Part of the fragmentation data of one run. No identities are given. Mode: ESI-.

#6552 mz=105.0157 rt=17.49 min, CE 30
71.7041 100
95.3522 58
103.4384 60

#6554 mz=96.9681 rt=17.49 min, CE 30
72.9621 4
78.9574 100
79.9557 3
90.1062 3

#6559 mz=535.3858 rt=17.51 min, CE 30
94.9789 16
122.9734 4
228.9113 4
314.2590 3
489.3800 100
490.3879 15

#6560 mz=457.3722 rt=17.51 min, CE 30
295.2465 6
311.1696 1
313.2570 15
331.2684 15
332.2716 2
367.3059 7
385.3158 62
386.3148 7
457.3708 100

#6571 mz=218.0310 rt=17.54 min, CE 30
86.0085 3
87.0052 7
88.0075 1
129.0198 1
135.0057 1
143.0364 1
144.0315 6
145.0284 6
155.0116 1
171.0303 2
172.0276 18
173.0226 19
174.0417 1
175.0391 1
198.9984 1
200.0193 3
201.0159 1
218.0311 100

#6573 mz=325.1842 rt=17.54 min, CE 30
80.0235 1
112.9279 1
242.2278 1
244.9830 2
284.9979 1
304.9794 2
325.1831 100

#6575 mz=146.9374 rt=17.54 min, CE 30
72.9644 69
74.5102 60
85.3952 76
102.9472 100
137.6538 70

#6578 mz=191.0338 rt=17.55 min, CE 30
58.9932 17
87.9239 6
102.9473 100
103.9190 4
104.9944 3
111.0075 4
130.0156 5
142.9910 3
146.9374 33
160.8403 2
170.9857 8

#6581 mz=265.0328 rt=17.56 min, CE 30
68.9943 22
96.9584 32
102.0036 16
102.9996 100
112.9837 38
130.0167 23
131.0121 86
132.0209 23
133.0163 65
174.0221 21
175.0192 74
204.9909 21
216.9905 22
218.0311 38
219.0265 74
220.0358 14
233.0431 15
234.0248 17
235.0229 31
244.9823 48
246.0266 35
247.0254 45

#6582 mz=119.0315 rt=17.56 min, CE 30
51.8643 36
52.2415 30
56.0406 34
65.5414 28
70.8615 100
82.9806 33
93.5604 34
95.9565 29
96.7595 29
97.3909 31

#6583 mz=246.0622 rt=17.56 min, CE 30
87.0052 7
101.0209 11
102.0036 7
115.0190 9
130.9910 4
152.1362 4
172.0296 5
173.0267 18
176.9971 7
180.9875 15
200.0221 7
201.0215 23
204.9881 13
206.9875 9
217.0359 7
218.0311 12
219.0300 9
224.9972 6
226.9951 8
246.0630 100

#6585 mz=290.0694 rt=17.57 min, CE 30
70.9845 6
129.0199 11
130.0152 43
131.0125 71
143.0348 6
144.0314 86
145.0285 100
158.0467 7
159.0445 13
186.9971 22
204.9881 5
207.0044 8
228.9868 6
244.0257 8
245.0667 7
246.0638 20
247.0580 20
248.9960 7
258.0415 8
270.9797 4
290.0662 5

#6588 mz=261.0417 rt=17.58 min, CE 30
129.0198 26
130.0166 100
131.0123 62
216.0386 3
217.0328 16
218.0309 25
219.0264 4
243.0308 10
244.0289 8
261.0433 9

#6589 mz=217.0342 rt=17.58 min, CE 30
72.0689 1
85.0118 1
86.0085 7
87.0051 8
94.1139 1
113.0031 1
130.0153 1
131.0123 1
143.0347 4
144.0315 9
152.9959 1
171.0300 8
172.0274 27
176.9949 1
197.0032 1
199.0223 3
200.0201 4
217.0329 100

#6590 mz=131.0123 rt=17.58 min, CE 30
71.1470 100
118.4043 39
118.6565 42

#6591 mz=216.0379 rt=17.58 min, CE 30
86.0087 13
87.0052 5
133.0091 2
143.0352 9
152.9959 3
170.0354 3
171.0303 30
176.9949 2
194.9862 2
197.0032 3
199.0224 8
216.0384 100

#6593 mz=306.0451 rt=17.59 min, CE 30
130.0153 13
131.0121 30
145.0285 7
173.0270 14
174.0242 95
175.0192 100
216.9904 9
218.0311 6
219.0269 5
234.1844 10
243.0308 7
244.0288 15
245.0231 5
261.0437 7
262.0383 24
263.0352 11
263.8057 4
264.9924 4
266.9880 11
287.0397 25
288.0338 81
289.0327 22

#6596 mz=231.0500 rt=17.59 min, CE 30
60.0347 1
63.0068 1
86.0086 7
87.0052 5
99.9243 3
100.0248 3
101.0209 3
102.0036 2
102.9254 1
115.9194 3
116.9946 1
144.9225 1
182.9855 2
185.8743 1
187.8708 3
190.9915 3
200.0194 3
210.9993 4
231.0516 100

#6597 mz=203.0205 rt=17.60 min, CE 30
129.0199 9
130.0167 20
157.0153 35
158.0108 100

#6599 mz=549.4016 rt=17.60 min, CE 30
53.1629 22
72.5406 26
78.6661 20
84.3473 20
102.5235 24
317.4373 25
503.3928 100
504.4013 27

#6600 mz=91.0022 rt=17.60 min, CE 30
52.5968 87
54.6232 100
59.1654 78
72.9656 100
87.6429 87

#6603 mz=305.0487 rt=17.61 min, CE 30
130.0167 18
131.0121 14
144.0314 7
145.0285 17
159.0445 5
173.0268 37
174.0241 100
175.0191 40
181.0084 7
217.0359 4
220.9830 8
234.1879 9
243.0308 9
244.0257 9
244.9830 11
259.0391 5
261.0437 10
262.0376 14
264.9924 8
286.0413 6
287.0394 44
288.0333 40

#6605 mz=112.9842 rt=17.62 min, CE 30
50.7705 3
52.9510 3
53.5143 3
63.4498 3
68.9943 100
80.4434 4
88.7975 3
98.3080 3
110.2076 3
112.9837 6

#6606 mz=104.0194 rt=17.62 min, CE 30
61.8453 100
63.1551 90
88.4185 92
94.9324 91
98.1455 97

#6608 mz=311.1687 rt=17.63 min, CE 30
74.0233 6
95.9610 1
127.0684 1
163.0155 1
183.0114 1
201.1160 1
241.7993 1
250.9943 1
290.9868 2
311.1696 100

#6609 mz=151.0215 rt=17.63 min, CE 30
104.0196 16
105.0158 100
113.9709 11
130.0167 25
131.0126 71

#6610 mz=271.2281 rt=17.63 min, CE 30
59.0127 3
166.9917 1
186.9970 2
204.9881 2
207.0044 1
210.9993 1
214.0674 1
225.2214 35
226.2245 4
231.0049 2
269.2114 1
271.2295 100

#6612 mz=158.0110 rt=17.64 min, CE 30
62.9954 2
75.0037 2
86.9929 3
92.9947 6
102.9879 5
105.0158 2
114.9872 10
129.0199 9
130.0153 99
131.0123 100
158.0107 25

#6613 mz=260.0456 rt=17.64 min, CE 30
128.0237 4
129.0198 61
130.0167 100
131.0123 30
154.9915 2
174.9996 3
216.0383 10
217.0358 28
218.0302 10
242.0343 8
243.0307 14
260.0464 6

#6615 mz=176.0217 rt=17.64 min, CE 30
87.0052 6
92.9939 39
113.0008 52
118.9648 10
130.0171 30
131.0117 31
144.0314 9
146.0108 14
146.9594 100
154.9915 17
176.0207 40

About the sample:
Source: Homo sapiens
Instrument: Agilent 6545 QTOF
Sample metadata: strain: MDA-MB-231; material: breast cancer cells; extract: 80% methanol; genotype: KDM2B knockdown (shKDM2B); chromatography: Reversed phase; Agilent InfityLab Poroshell 120 SB-C18 (100 x 2.1mm, 2.7um)
Dataset: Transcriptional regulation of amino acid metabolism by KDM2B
